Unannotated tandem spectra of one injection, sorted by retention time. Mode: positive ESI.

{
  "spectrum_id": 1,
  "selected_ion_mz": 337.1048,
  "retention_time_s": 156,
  "mz_array": [80.8682, 99.0435, 107.0433, 120.0810, 184.0734, 207.0732, 209.1100, 230.0653, 231.0571, 233.0928, 236.0942, 250.0710, 256.9005, 262.8976, 264.8710, 273.1475, 279.0807, 281.1005, 281.1372, 284.8794, 286.1075, 301.0967, 303.1251, 307.1325, 318.2033, 319.1560, 321.0908, 337.1047],
  "intensity_array": [22, 13, 15, 15, 15, 22, 14, 13, 18, 17, 15, 13, 17, 18, 13, 11, 11, 9, 9, 17, 9, 9, 12, 10, 17, 13, 20, 100]
}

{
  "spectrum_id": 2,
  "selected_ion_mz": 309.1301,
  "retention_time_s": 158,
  "mz_array": [98.9783, 99.9436, 105.0297, 110.1021, 158.9940, 175.1441, 177.0999, 181.0525, 226.0717, 231.1059, 234.1067, 235.1255, 249.1150, 250.0935, 251.1212, 255.1801, 263.0854, 263.1112, 271.1341, 289.0914, 290.1441, 291.1219, 291.1593, 293.0653, 305.0842, 306.0869, 307.1441, 309.1319],
  "intensity_array": [14, 22, 11, 13, 19, 25, 16, 16, 18, 13, 13, 12, 18, 22, 19, 16, 15, 13, 12, 19, 16, 14, 13, 20, 15, 11, 28, 100]
}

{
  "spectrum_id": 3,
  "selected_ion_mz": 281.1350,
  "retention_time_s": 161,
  "mz_array": [97.1128, 115.9748, 152.0674, 157.1060, 163.9842, 172.0843, 178.9904, 181.0785, 193.0838, 194.0702, 195.0312, 205.0521, 207.1019, 211.0526, 211.0728, 212.0374, 213.0972, 219.1544, 219.1750, 255.0970, 259.1365, 263.1205, 263.1592, 265.0882, 265.1325, 267.0535, 272.0723, 281.1342],
  "intensity_array": [12, 18, 12, 13, 13, 15, 31, 13, 20, 31, 18, 17, 18, 16, 20, 19, 14, 12, 13, 20, 21, 18, 14, 20, 20, 16, 16, 100]
}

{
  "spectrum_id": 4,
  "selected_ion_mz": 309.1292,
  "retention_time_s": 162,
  "mz_array": [93.0332, 99.0475, 111.0840, 115.1099, 159.1017, 164.0427, 167.0715, 174.1332, 190.9836, 191.0166, 207.0702, 207.1333, 210.0324, 222.0886, 237.0475, 245.0669, 263.2399, 265.1205, 267.1542, 272.1149, 272.1457, 279.0805, 287.0682, 290.0655, 299.0784, 307.1184, 307.1512, 309.1299],
  "intensity_array": [16, 13, 15, 15, 13, 15, 16, 14, 13, 14, 12, 13, 13, 15, 20, 12, 13, 13, 15, 12, 13, 14, 14, 12, 14, 15, 15, 100]
}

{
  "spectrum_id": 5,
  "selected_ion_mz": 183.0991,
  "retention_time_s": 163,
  "mz_array": [109.0657, 123.1158, 130.9597, 133.9806, 137.0570, 141.9602, 142.0537, 143.1190, 157.0160, 157.1358, 159.9704, 165.0927, 167.1023, 177.9804, 183.0986],
  "intensity_array": [23, 24, 24, 19, 17, 28, 19, 17, 17, 17, 68, 16, 21, 22, 100]
}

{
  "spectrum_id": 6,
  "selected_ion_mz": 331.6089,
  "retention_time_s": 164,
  "mz_array": [98.9754, 116.9870, 126.1013, 149.0604, 167.0639, 167.0869, 177.0114, 189.0427, 193.0492, 209.1138, 212.0923, 213.0010, 215.0638, 219.1051, 220.1016, 242.0769, 249.1118, 259.0946, 307.1008, 313.0834, 320.0636, 320.0999, 321.0941, 321.1191, 322.0992, 326.1167, 329.1017, 330.1072],
  "intensity_array": [19, 21, 20, 29, 20, 22, 24, 19, 20, 27, 20, 22, 20, 32, 21, 20, 45, 21, 22, 22, 21, 100, 35, 20, 20, 21, 65, 24]
}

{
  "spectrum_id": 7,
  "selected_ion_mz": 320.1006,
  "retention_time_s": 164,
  "mz_array": [143.1065, 155.0310, 162.1074, 167.0724, 168.0733, 174.9657, 177.0051, 189.0071, 189.0892, 201.0802, 207.0036, 207.0616, 219.1066, 224.9378, 227.0934, 228.0668, 230.0845, 234.9906, 241.0875, 249.1107, 251.1299, 278.0667, 278.0966, 284.0931, 287.0276, 311.1013, 318.0894, 320.1032],
  "intensity_array": [39, 19, 23, 21, 30, 34, 29, 19, 33, 23, 19, 20, 21, 19, 19, 21, 28, 20, 29, 100, 22, 18, 22, 21, 19, 21, 19, 52]
}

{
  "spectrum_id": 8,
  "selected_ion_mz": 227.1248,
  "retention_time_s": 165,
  "mz_array": [133.1016, 135.0501, 136.0727, 137.0548, 165.1235, 168.0744, 181.0490, 184.9688, 191.1103, 191.1469, 191.1708, 209.1561, 227.1256],
  "intensity_array": [4, 9, 7, 7, 7, 7, 7, 5, 5, 8, 5, 11, 100]
}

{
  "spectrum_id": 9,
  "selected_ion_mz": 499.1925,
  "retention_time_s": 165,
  "mz_array": [123.0430, 135.0756, 145.0458, 152.0415, 172.0373, 197.0919, 211.1886, 228.1331, 229.0876, 237.0314, 238.1304, 239.0347, 241.0278, 251.0794, 255.0715, 259.9449, 265.0882, 275.1292, 283.1241, 315.0665, 335.1077, 336.8525, 341.0984, 357.1422, 483.5533, 497.1974, 497.2729, 499.1935],
  "intensity_array": [7, 7, 8, 8, 9, 7, 7, 8, 7, 10, 7, 8, 7, 8, 7, 8, 10, 7, 11, 11, 7, 7, 8, 9, 8, 8, 8, 100]
}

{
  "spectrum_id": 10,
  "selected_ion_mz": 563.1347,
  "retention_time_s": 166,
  "mz_array": [143.1050, 175.0729, 219.0986, 237.0286, 253.1322, 263.0916, 267.1331, 267.1611, 267.1937, 294.8919, 305.1039, 307.1118, 321.1317, 323.1391, 325.0177, 337.1094, 363.1744, 365.1544, 367.1016, 436.0957, 447.1144, 471.1320, 488.9684, 490.5727, 496.4478, 531.1744, 561.1885, 563.1392],
  "intensity_array": [17, 24, 17, 18, 19, 22, 21, 24, 18, 19, 24, 20, 37, 23, 21, 32, 18, 17, 22, 23, 20, 22, 22, 19, 17, 21, 27, 100]
}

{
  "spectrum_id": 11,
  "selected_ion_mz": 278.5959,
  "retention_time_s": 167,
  "mz_array": [93.0449, 133.0145, 145.0460, 152.1118, 162.1001, 165.0886, 167.0717, 169.0855, 173.1415, 175.0307, 187.0685, 200.8140, 201.0567, 203.1035, 205.0865, 211.0730, 220.9152, 223.9864, 224.9143, 227.0668, 233.1842, 235.0786, 235.1315, 239.0196, 259.1015, 267.0877, 271.0847, 277.0538],
  "intensity_array": [89, 63, 74, 63, 66, 100, 74, 45, 63, 42, 74, 47, 47, 74, 63, 55, 74, 50, 66, 58, 71, 63, 71, 47, 76, 66, 47, 92]
}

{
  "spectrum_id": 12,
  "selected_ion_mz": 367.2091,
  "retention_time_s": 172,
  "mz_array": [111.0925, 139.0766, 148.0497, 161.0925, 174.0624, 181.0448, 183.1075, 203.0410, 215.0991, 218.1274, 219.9010, 221.0720, 223.1347, 236.1369, 237.1440, 237.2003, 257.1177, 259.0917, 283.3153, 288.0952, 318.9108, 318.9997, 333.0913, 348.1188, 349.1725, 363.9299, 365.1889, 367.2079],
  "intensity_array": [22, 16, 18, 13, 16, 16, 13, 16, 17, 49, 13, 15, 15, 100, 33, 20, 16, 16, 19, 19, 14, 18, 13, 14, 18, 13, 31, 73]
}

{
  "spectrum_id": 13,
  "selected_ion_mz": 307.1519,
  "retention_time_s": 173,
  "mz_array": [95.0612, 95.0864, 113.0956, 135.0387, 154.0261, 157.0662, 158.0260, 158.9938, 166.1308, 173.0576, 173.1493, 181.0489, 182.0558, 192.9760, 205.0722, 205.1279, 209.0410, 219.0219, 226.0535, 230.1288, 245.1295, 265.0786, 268.0341, 271.0649, 271.0945, 289.0830, 289.1270, 307.1522],
  "intensity_array": [19, 15, 21, 24, 24, 18, 20, 19, 24, 20, 19, 21, 18, 19, 18, 20, 20, 16, 27, 18, 16, 18, 18, 21, 16, 20, 22, 100]
}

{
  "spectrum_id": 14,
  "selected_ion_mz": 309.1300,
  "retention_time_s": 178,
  "mz_array": [109.0658, 109.0922, 114.9455, 153.0907, 162.8843, 163.0750, 175.1070, 177.0863, 184.1031, 186.9512, 205.0521, 209.0696, 211.1741, 216.9841, 223.1346, 225.0933, 231.0813, 245.0888, 249.0611, 266.0618, 267.0860, 277.1478, 283.0470, 283.0805, 290.0894, 291.2097, 307.1534, 309.1289],
  "intensity_array": [20, 15, 16, 15, 17, 19, 21, 16, 27, 16, 18, 17, 15, 23, 15, 16, 15, 17, 21, 22, 16, 18, 16, 18, 21, 15, 21, 100]
}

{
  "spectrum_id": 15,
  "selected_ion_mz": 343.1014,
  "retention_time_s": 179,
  "mz_array": [99.0416, 133.0651, 135.0779, 137.0591, 143.0477, 157.0636, 163.0745, 166.0897, 169.0698, 174.0650, 175.0727, 181.0195, 181.0503, 199.0576, 207.0818, 233.0989, 237.0774, 245.0919, 267.1543, 291.0935, 295.0113, 295.1331, 296.1255, 307.1883, 327.0876, 327.1584, 328.0991, 341.2700],
  "intensity_array": [21, 43, 35, 100, 20, 35, 66, 18, 19, 18, 19, 48, 99, 29, 22, 19, 24, 22, 19, 23, 18, 49, 23, 19, 19, 43, 22, 19]
}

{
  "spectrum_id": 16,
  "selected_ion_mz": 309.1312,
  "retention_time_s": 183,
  "mz_array": [99.0495, 118.0948, 119.0881, 123.0806, 149.0546, 149.0984, 155.1081, 159.1018, 167.1411, 171.0645, 175.1150, 191.0746, 202.1000, 207.0790, 231.1390, 233.0625, 242.1268, 243.1225, 246.0627, 251.0799, 254.0391, 263.1497, 271.0781, 275.0998, 294.2150, 300.1266, 307.1513, 309.1310],
  "intensity_array": [17, 19, 21, 15, 18, 21, 21, 24, 16, 17, 36, 17, 25, 20, 16, 16, 17, 23, 15, 17, 16, 17, 16, 20, 18, 21, 67, 100]
}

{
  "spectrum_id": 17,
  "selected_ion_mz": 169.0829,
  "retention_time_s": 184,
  "mz_array": [109.1032, 111.0778, 116.0027, 139.0108, 150.9008, 151.0770, 158.0235, 169.0835],
  "intensity_array": [28, 31, 29, 17, 23, 31, 30, 100]
}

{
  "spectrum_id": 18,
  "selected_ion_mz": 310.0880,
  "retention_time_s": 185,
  "mz_array": [85.0249, 151.1063, 163.1157, 167.0664, 169.0466, 174.0755, 178.9916, 190.9947, 191.0910, 203.0182, 207.0188, 215.0874, 225.0694, 229.1630, 230.0714, 237.0898, 245.0975, 246.1001, 253.0274, 253.0591, 257.2070, 263.0831, 263.1038, 269.1208, 278.0770, 280.1297, 292.1043, 293.0633],
  "intensity_array": [41, 33, 29, 31, 33, 36, 33, 30, 35, 31, 37, 35, 31, 45, 30, 36, 65, 42, 33, 45, 29, 100, 54, 37, 43, 48, 48, 31]
}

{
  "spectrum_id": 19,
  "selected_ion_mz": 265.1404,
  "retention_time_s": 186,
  "mz_array": [133.1017, 134.0869, 165.0903, 167.0665, 167.1064, 171.1087, 173.0602, 179.0503, 190.0903, 197.1228, 201.1159, 203.0608, 203.1460, 205.0949, 209.0438, 209.1223, 217.0824, 221.1223, 223.0960, 224.1055, 229.0305, 246.0698, 247.0914, 247.1666, 249.1147, 249.1442, 263.0818, 265.1418],
  "intensity_array": [3, 5, 4, 5, 4, 4, 5, 5, 5, 4, 4, 5, 4, 5, 4, 8, 8, 6, 7, 3, 3, 6, 3, 5, 4, 7, 5, 100]
}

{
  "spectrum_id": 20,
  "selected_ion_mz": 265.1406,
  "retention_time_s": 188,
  "mz_array": [108.0534, 123.0785, 125.0660, 135.0827, 141.0920, 159.1221, 165.0920, 168.0798, 171.0308, 173.0971, 174.0600, 176.0361, 189.1287, 190.0666, 197.1174, 207.0993, 209.1162, 217.0869, 224.0968, 225.0451, 229.0337, 247.0636, 247.1136, 247.1342, 248.0568, 249.0675, 249.1477, 265.1409],
  "intensity_array": [4, 3, 4, 3, 5, 3, 3, 3, 3, 6, 4, 4, 4, 3, 3, 3, 9, 3, 5, 3, 3, 4, 5, 3, 3, 4, 11, 100]
}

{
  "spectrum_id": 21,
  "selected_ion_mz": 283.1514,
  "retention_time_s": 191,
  "mz_array": [107.0476, 117.0714, 124.0481, 148.0814, 175.1099, 181.0520, 207.0994, 219.0251, 225.1475, 231.1453, 234.1525, 238.0616, 238.1585, 242.0992, 247.9409, 249.1842, 250.9888, 262.1108, 265.1535, 267.1581, 267.2010, 281.1744, 283.1491],
  "intensity_array": [17, 19, 19, 16, 15, 6, 17, 12, 6, 13, 15, 17, 11, 19, 9, 10, 10, 9, 6, 13, 14, 15, 100]
}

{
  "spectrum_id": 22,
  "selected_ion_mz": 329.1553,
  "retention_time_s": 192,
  "mz_array": [135.1150, 137.0338, 151.0402, 155.0733, 157.0786, 169.0466, 171.0748, 179.1035, 194.1174, 195.1092, 203.1090, 209.0985, 211.0738, 212.0781, 217.0164, 245.0328, 269.0816, 285.1013, 289.0931, 291.1928, 293.1326, 296.0624, 296.1823, 310.1261, 311.1237, 320.1174, 327.2148, 329.1594],
  "intensity_array": [7, 7, 8, 7, 7, 9, 8, 8, 15, 8, 7, 7, 10, 16, 7, 7, 8, 9, 8, 8, 11, 9, 8, 7, 11, 9, 15, 100]
}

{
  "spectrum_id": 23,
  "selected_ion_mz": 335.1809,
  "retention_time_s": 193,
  "mz_array": [135.1196, 145.0866, 168.0512, 182.0580, 184.0275, 192.1137, 192.1552, 199.0286, 202.0886, 203.1329, 235.1649, 242.1143, 244.0611, 251.1051, 251.1286, 259.9964, 265.0785, 283.1510, 291.2303, 293.0990, 295.0456, 298.2320, 303.1286, 315.1591, 317.1669, 319.1953, 333.1388, 335.1827],
  "intensity_array": [8, 8, 12, 10, 9, 9, 7, 7, 7, 12, 9, 10, 10, 8, 9, 12, 11, 8, 7, 7, 7, 8, 8, 8, 7, 10, 8, 100]
}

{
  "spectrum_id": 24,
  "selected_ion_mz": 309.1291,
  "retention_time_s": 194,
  "mz_array": [108.0532, 121.1067, 129.0548, 133.0994, 146.9927, 153.0908, 165.1236, 166.0718, 180.0402, 182.0499, 183.1020, 193.1641, 210.0788, 213.1234, 220.0693, 230.0774, 239.0163, 240.1136, 245.0702, 251.1241, 256.0968, 283.0840, 285.0442, 291.1623, 301.1002, 307.1212, 307.1555, 309.1316],
  "intensity_array": [17, 23, 15, 21, 21, 18, 19, 20, 20, 20, 18, 26, 23, 15, 16, 26, 22, 18, 21, 21, 18, 16, 16, 19, 17, 21, 19, 100]
}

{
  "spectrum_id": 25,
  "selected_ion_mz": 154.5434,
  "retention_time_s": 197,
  "mz_array": [95.0494, 101.0013, 104.1253, 105.0330, 108.0407, 108.9576, 136.0726, 137.0079, 137.1293],
  "intensity_array": [24, 24, 4, 100, 23, 21, 26, 21, 24]
}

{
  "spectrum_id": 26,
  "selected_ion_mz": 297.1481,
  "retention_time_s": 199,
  "mz_array": [99.0772, 103.0573, 107.0502, 113.0935, 125.0593, 133.0635, 134.0662, 144.0930, 152.0381, 165.0879, 171.0802, 177.0757, 177.0902, 184.0790, 185.1342, 197.9934, 200.0809, 205.1264, 223.0774, 237.0950, 243.1063, 258.9092, 263.1647, 279.1401, 286.0748, 287.0822, 290.1066, 295.0561],
  "intensity_array": [60, 60, 78, 56, 48, 100, 48, 57, 87, 46, 49, 48, 73, 54, 46, 56, 60, 48, 59, 57, 56, 60, 48, 95, 51, 52, 48, 49]
}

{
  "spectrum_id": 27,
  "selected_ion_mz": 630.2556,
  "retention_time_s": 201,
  "mz_array": [99.0397, 109.0284, 125.0637, 163.0370, 181.0471, 182.0544, 199.0614, 200.1541, 229.1421, 268.0880, 277.0718, 289.2019, 291.0299, 291.1692, 307.1617, 381.1645, 396.0781, 420.0518, 433.1935, 443.1271, 449.2265, 473.2134, 492.6567, 497.2645, 510.2173, 556.6051, 564.2046, 584.1746],
  "intensity_array": [20, 18, 16, 18, 100, 18, 16, 16, 21, 16, 16, 16, 19, 33, 19, 16, 21, 18, 17, 19, 18, 17, 16, 19, 18, 20, 18, 19]
}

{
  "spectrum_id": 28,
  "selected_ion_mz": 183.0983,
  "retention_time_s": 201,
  "mz_array": [97.9684, 124.9925, 125.0593, 129.0232, 137.1236, 149.9873, 157.0213, 159.9671, 161.1152, 164.1169, 165.0904, 165.1365, 167.1103, 175.0307, 176.0359, 177.9753, 178.1455, 183.0999],
  "intensity_array": [19, 20, 15, 11, 11, 14, 10, 14, 15, 18, 12, 35, 15, 15, 16, 15, 12, 100]
}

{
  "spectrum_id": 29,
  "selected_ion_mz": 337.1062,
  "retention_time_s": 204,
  "mz_array": [93.0775, 121.0629, 123.0386, 123.0850, 193.0811, 195.1342, 210.0845, 237.0806, 247.9499, 257.0059, 259.0340, 265.1466, 267.0959, 270.8813, 295.0217, 295.1551, 299.0465, 303.1668, 308.1630, 320.0925, 321.0981, 321.1730, 325.1360, 332.1760, 335.1500, 335.1805, 335.2209, 337.1068],
  "intensity_array": [10, 10, 10, 12, 8, 9, 10, 14, 12, 9, 10, 8, 10, 12, 10, 9, 14, 9, 13, 9, 8, 11, 10, 11, 8, 45, 10, 100]
}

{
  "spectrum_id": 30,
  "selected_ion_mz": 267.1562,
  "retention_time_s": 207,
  "mz_array": [83.0515, 113.0574, 143.0930, 147.0820, 163.0725, 165.0980, 191.1075, 195.0341, 204.0723, 205.1548, 209.0783, 221.0867, 225.1172, 227.0336, 237.0898, 249.0698, 249.1464, 250.1215, 250.1561, 267.1557],
  "intensity_array": [22, 16, 18, 16, 18, 10, 13, 13, 18, 20, 15, 10, 15, 21, 26, 29, 16, 11, 18, 100]
}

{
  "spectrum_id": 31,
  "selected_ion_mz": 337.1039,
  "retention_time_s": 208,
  "mz_array": [113.0594, 131.0874, 137.0594, 143.1071, 164.1192, 181.0542, 182.0981, 199.0959, 200.1538, 224.0993, 227.1024, 265.1366, 267.0403, 280.1695, 285.0708, 291.0397, 291.1518, 295.1993, 296.1170, 302.1895, 305.1323, 321.1691, 323.0634, 325.0854, 325.7536, 335.1075, 335.1886, 337.1041],
  "intensity_array": [25, 22, 18, 21, 18, 26, 18, 12, 24, 16, 19, 40, 14, 19, 15, 14, 16, 21, 19, 12, 16, 15, 20, 14, 16, 16, 33, 100]
}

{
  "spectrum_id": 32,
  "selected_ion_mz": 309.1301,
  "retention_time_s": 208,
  "mz_array": [105.0601, 107.0515, 123.0777, 137.0617, 139.0342, 156.0788, 164.1244, 167.1023, 181.1266, 189.0400, 202.1564, 205.1832, 207.1361, 213.1174, 226.1102, 228.0277, 233.1139, 235.1311, 240.1505, 261.1535, 265.1723, 273.2066, 275.1720, 281.0869, 291.1552, 298.1389, 307.2126, 309.1310],
  "intensity_array": [22, 24, 29, 22, 24, 31, 20, 20, 23, 19, 32, 23, 26, 33, 19, 22, 25, 21, 19, 23, 25, 23, 24, 22, 32, 34, 20, 100]
}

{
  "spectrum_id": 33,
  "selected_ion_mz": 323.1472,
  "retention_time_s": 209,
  "mz_array": [99.0474, 99.0811, 113.0572, 121.1022, 141.1011, 143.1118, 173.0809, 181.0407, 182.0577, 191.0742, 195.0616, 203.1400, 209.1069, 209.1501, 221.0213, 225.1140, 227.0543, 249.1489, 252.0555, 265.1268, 288.1792, 304.1484, 307.0623, 307.1560, 316.1494, 321.1657, 321.2617, 323.1439],
  "intensity_array": [26, 19, 23, 22, 23, 16, 24, 21, 28, 23, 16, 26, 26, 20, 20, 19, 24, 20, 21, 16, 19, 28, 17, 21, 22, 21, 17, 100]
}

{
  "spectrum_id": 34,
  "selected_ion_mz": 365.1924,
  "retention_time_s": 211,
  "mz_array": [115.0779, 137.0525, 139.0648, 141.0847, 149.0569, 151.0343, 165.0979, 168.1183, 183.0977, 193.0782, 202.0376, 207.1362, 219.0689, 249.1523, 257.1112, 263.1689, 277.1843, 279.1206, 283.2682, 295.0524, 309.1689, 315.1272, 323.0636, 329.2243, 357.1036, 363.1437, 363.1816, 365.1940],
  "intensity_array": [21, 20, 18, 20, 20, 31, 20, 23, 23, 21, 25, 20, 20, 27, 28, 19, 28, 19, 20, 19, 23, 25, 19, 19, 24, 22, 34, 100]
}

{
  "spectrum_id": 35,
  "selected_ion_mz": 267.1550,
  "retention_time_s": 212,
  "mz_array": [95.0847, 161.1037, 162.0544, 173.0786, 181.0866, 186.0484, 202.0377, 206.1258, 207.0962, 212.0491, 223.1288, 230.0775, 233.1537, 248.9356, 249.0739, 249.1116, 249.1538, 257.1273, 261.1055, 265.0235, 267.1557],
  "intensity_array": [11, 17, 17, 9, 12, 17, 14, 12, 14, 9, 9, 14, 14, 17, 7, 9, 9, 14, 10, 9, 100]
}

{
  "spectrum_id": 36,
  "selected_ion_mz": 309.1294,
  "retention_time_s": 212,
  "mz_array": [109.0970, 110.9541, 125.0927, 147.0652, 175.1197, 181.0786, 207.1020, 211.0614, 222.1511, 223.0752, 227.0457, 245.0441, 247.0508, 247.0864, 247.1291, 249.1745, 263.0560, 267.0504, 268.0080, 271.1338, 274.2250, 275.0822, 281.0372, 285.0240, 286.0706, 293.0966, 293.2075, 309.1324],
  "intensity_array": [33, 26, 21, 21, 22, 34, 24, 24, 25, 23, 28, 47, 31, 24, 22, 25, 22, 38, 21, 22, 30, 24, 22, 22, 25, 30, 26, 100]
}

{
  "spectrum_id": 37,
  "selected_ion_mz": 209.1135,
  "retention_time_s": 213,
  "mz_array": [85.0634, 99.0391, 105.0356, 105.0682, 107.0885, 109.0657, 121.0978, 125.0579, 127.0737, 131.0919, 133.1016, 134.1051, 137.0846, 137.0913, 138.0996, 149.0568, 149.1350, 151.1111, 153.0906, 167.1409, 173.1281, 191.1427, 193.1583, 209.1156],
  "intensity_array": [19, 18, 14, 17, 22, 20, 14, 22, 16, 10, 100, 16, 23, 14, 11, 17, 31, 17, 14, 19, 15, 37, 18, 59]
}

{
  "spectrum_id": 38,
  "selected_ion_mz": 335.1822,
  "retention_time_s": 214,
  "mz_array": [95.0882, 99.0435, 111.0399, 133.0992, 137.0617, 142.0608, 153.0513, 155.1079, 163.1105, 185.0716, 193.0255, 217.0866, 242.1141, 251.1175, 258.0666, 259.0721, 265.0620, 267.0825, 267.1281, 271.0515, 285.1010, 289.2282, 293.1260, 317.1886, 320.0815, 325.1105, 333.1867, 335.1816],
  "intensity_array": [14, 12, 15, 12, 21, 16, 16, 14, 16, 16, 13, 17, 22, 14, 15, 21, 21, 19, 13, 11, 11, 14, 14, 14, 13, 11, 17, 100]
}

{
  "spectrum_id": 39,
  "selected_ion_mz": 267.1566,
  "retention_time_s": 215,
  "mz_array": [95.0862, 110.1038, 129.9951, 135.0777, 142.9998, 143.1046, 151.0847, 171.0277, 175.1120, 183.0963, 189.1685, 191.0219, 200.0297, 200.0579, 207.0471, 218.1087, 223.0956, 228.0606, 230.0770, 231.1022, 233.1297, 233.1533, 237.0833, 249.0922, 249.1419, 250.1116, 265.3181, 267.1555],
  "intensity_array": [9, 10, 11, 7, 8, 10, 12, 10, 9, 7, 14, 8, 4, 12, 11, 7, 12, 7, 11, 5, 6, 8, 8, 10, 10, 9, 11, 100]
}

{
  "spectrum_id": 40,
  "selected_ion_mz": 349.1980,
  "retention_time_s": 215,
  "mz_array": [133.1015, 154.0802, 159.1141, 173.0442, 177.1259, 183.1017, 189.1275, 197.0357, 199.1013, 205.1003, 207.1388, 211.0060, 211.0957, 213.0794, 217.0102, 228.0305, 233.0013, 233.1533, 234.1030, 281.1401, 283.1907, 313.1855, 331.1852, 333.1743, 333.2070, 344.6934, 347.1833, 349.1988],
  "intensity_array": [8, 13, 10, 7, 8, 8, 11, 7, 9, 9, 9, 10, 10, 12, 12, 13, 8, 11, 11, 13, 10, 8, 17, 8, 16, 8, 9, 100]
}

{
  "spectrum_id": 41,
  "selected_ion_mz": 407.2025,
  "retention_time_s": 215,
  "mz_array": [107.0473, 123.0428, 162.0617, 181.0327, 183.0856, 206.1169, 207.0987, 231.1325, 231.2263, 231.9901, 234.0908, 234.1548, 234.9508, 251.1255, 266.1654, 310.1970, 317.1135, 354.1860, 356.1038, 357.1681, 383.1803, 387.1539, 389.0579, 391.1556, 391.2134, 405.2040, 405.2186, 407.2025],
  "intensity_array": [21, 19, 15, 18, 18, 24, 16, 18, 18, 20, 14, 18, 18, 35, 15, 15, 18, 22, 15, 14, 15, 14, 14, 18, 16, 23, 24, 100]
}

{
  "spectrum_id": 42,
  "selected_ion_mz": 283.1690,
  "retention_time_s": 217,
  "mz_array": [82.0743, 95.0863, 97.0597, 99.0474, 99.1049, 105.0662, 107.0481, 125.0591, 133.0602, 147.0788, 162.9706, 164.0580, 167.0508, 169.0464, 171.1241, 175.1124, 183.0937, 187.1079, 189.1285, 190.1257, 198.0575, 201.1806, 237.1846, 238.0902, 265.1787, 277.7579, 281.1269, 283.1654],
  "intensity_array": [21, 13, 19, 14, 18, 18, 100, 13, 15, 16, 21, 17, 21, 14, 21, 16, 18, 21, 42, 23, 16, 14, 34, 16, 19, 24, 14, 70]
}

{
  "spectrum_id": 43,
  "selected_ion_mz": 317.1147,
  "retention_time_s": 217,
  "mz_array": [107.0480, 111.0861, 149.0641, 168.0794, 177.0067, 185.0376, 185.1421, 195.1062, 196.0810, 201.0081, 210.0180, 213.0912, 215.0346, 231.0672, 233.0810, 249.0137, 249.0327, 257.0440, 260.1031, 267.0869, 273.0498, 275.0663, 281.1070, 283.1663, 299.1445, 304.1277, 305.1341, 317.1187],
  "intensity_array": [62, 31, 34, 22, 26, 45, 26, 24, 25, 23, 28, 23, 23, 23, 23, 26, 42, 23, 39, 31, 28, 38, 26, 29, 25, 23, 36, 100]
}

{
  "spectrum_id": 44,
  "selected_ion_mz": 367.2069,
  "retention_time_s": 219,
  "mz_array": [99.0435, 124.0279, 124.9945, 149.1030, 157.1034, 171.1163, 183.0884, 206.1198, 207.1361, 209.1069, 210.0497, 225.0996, 235.1280, 249.1395, 258.0699, 265.1074, 267.0988, 293.1703, 308.1906, 331.1963, 347.2123, 348.0812, 349.1946, 351.2146, 365.0966, 365.1304, 365.1941, 367.2107],
  "intensity_array": [26, 20, 18, 24, 20, 24, 28, 21, 20, 17, 20, 24, 17, 19, 20, 17, 20, 19, 24, 21, 22, 18, 27, 19, 18, 18, 100, 63]
}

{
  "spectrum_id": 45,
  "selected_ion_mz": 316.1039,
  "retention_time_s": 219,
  "mz_array": [86.0951, 99.0197, 107.0492, 111.0819, 133.0645, 135.0801, 146.1150, 149.0592, 166.0639, 175.1121, 178.0973, 181.0488, 184.0732, 191.1074, 197.0862, 198.1192, 199.0705, 203.1372, 212.0808, 221.0540, 227.0634, 236.0175, 240.0887, 267.7762, 281.1703, 289.1707, 296.1341, 297.1450],
  "intensity_array": [15, 13, 100, 15, 45, 13, 13, 30, 15, 13, 12, 18, 21, 16, 17, 14, 12, 13, 18, 13, 16, 13, 14, 12, 13, 17, 19, 43]
}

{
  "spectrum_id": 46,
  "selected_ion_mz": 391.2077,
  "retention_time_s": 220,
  "mz_array": [111.0756, 127.0750, 132.0582, 173.0390, 181.0810, 190.0928, 217.1189, 234.0651, 235.0761, 243.1377, 245.0512, 247.1319, 251.0480, 259.1459, 272.1017, 281.1169, 293.1055, 303.0901, 313.1363, 317.1524, 348.1927, 349.1930, 369.1451, 376.0567, 380.0760, 384.6594, 389.2645, 391.2118],
  "intensity_array": [7, 12, 7, 10, 8, 7, 9, 8, 9, 9, 8, 7, 8, 8, 7, 8, 8, 11, 13, 9, 7, 8, 8, 8, 11, 10, 8, 100]
}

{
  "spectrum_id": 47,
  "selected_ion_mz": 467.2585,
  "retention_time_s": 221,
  "mz_array": [97.0303, 101.0694, 121.1045, 130.0793, 187.1009, 207.1103, 224.1083, 233.1474, 236.1553, 238.1010, 243.0415, 245.1043, 247.1006, 265.1445, 268.1544, 281.1301, 331.0514, 342.0441, 367.1811, 409.2162, 410.2199, 411.6895, 444.1416, 447.2461, 450.8990, 465.2100, 465.2429, 467.2611],
  "intensity_array": [28, 24, 22, 26, 21, 25, 25, 21, 23, 23, 32, 23, 24, 24, 22, 21, 21, 21, 23, 33, 26, 26, 23, 24, 23, 35, 52, 100]
}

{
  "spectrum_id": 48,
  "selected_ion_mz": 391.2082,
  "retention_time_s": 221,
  "mz_array": [111.0442, 111.0798, 123.0385, 177.0544, 184.0733, 189.1249, 191.0689, 200.1031, 201.0706, 225.1111, 227.1252, 228.1297, 245.1386, 246.0530, 265.0848, 281.1571, 293.1090, 295.1685, 329.1880, 333.1636, 348.2522, 371.1731, 373.1313, 373.2010, 373.2506, 389.1965, 389.2469, 391.2116],
  "intensity_array": [39, 21, 24, 23, 20, 25, 21, 23, 30, 29, 43, 21, 27, 25, 25, 20, 34, 24, 29, 25, 20, 24, 23, 30, 21, 24, 34, 100]
}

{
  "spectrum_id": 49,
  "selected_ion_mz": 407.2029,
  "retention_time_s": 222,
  "mz_array": [109.0637, 135.0779, 181.0517, 203.1203, 208.1061, 214.0576, 215.1078, 221.0808, 223.1524, 229.1027, 249.1114, 265.1542, 276.1475, 281.1105, 293.1434, 303.1995, 319.1098, 319.1454, 327.1787, 331.1639, 351.1497, 367.2080, 371.2413, 384.1208, 397.6806, 405.1795, 405.2270, 407.2067],
  "intensity_array": [26, 18, 21, 17, 20, 24, 21, 16, 26, 23, 20, 26, 23, 21, 17, 25, 21, 24, 19, 23, 18, 19, 24, 24, 26, 47, 29, 100]
}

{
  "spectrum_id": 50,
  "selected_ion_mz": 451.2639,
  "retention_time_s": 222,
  "mz_array": [123.0430, 123.0849, 159.1093, 163.9816, 183.0643, 221.1133, 227.1236, 233.0745, 240.0796, 245.1381, 249.1554, 251.1162, 252.0305, 253.1066, 267.1218, 285.1449, 295.1481, 299.1715, 331.1857, 335.1733, 377.1700, 379.0171, 389.2037, 392.1717, 417.1871, 440.1344, 449.2453, 451.2654],
  "intensity_array": [12, 11, 12, 14, 14, 10, 10, 9, 11, 14, 15, 15, 9, 14, 11, 10, 10, 10, 12, 14, 9, 10, 11, 10, 9, 16, 48, 100]
}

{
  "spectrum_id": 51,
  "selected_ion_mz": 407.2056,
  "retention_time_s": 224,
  "mz_array": [137.0571, 163.1233, 164.0020, 165.0877, 166.0897, 205.0892, 207.0675, 207.1264, 209.1157, 220.0486, 223.1316, 227.1146, 233.0776, 235.1282, 237.1112, 245.0639, 245.1044, 272.9632, 321.1479, 327.1571, 330.1862, 333.1456, 351.2206, 387.2261, 389.2391, 405.1928, 405.2283, 407.2059],
  "intensity_array": [21, 18, 20, 19, 24, 17, 18, 22, 22, 18, 19, 26, 24, 21, 17, 19, 21, 18, 26, 19, 24, 20, 18, 20, 26, 40, 19, 100]
}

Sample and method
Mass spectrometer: maXis
Study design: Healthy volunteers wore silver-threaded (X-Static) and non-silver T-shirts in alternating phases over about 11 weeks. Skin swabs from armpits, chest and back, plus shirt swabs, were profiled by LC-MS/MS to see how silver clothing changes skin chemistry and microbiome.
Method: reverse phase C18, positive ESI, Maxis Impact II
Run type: blank
Data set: Lululemon clothes study
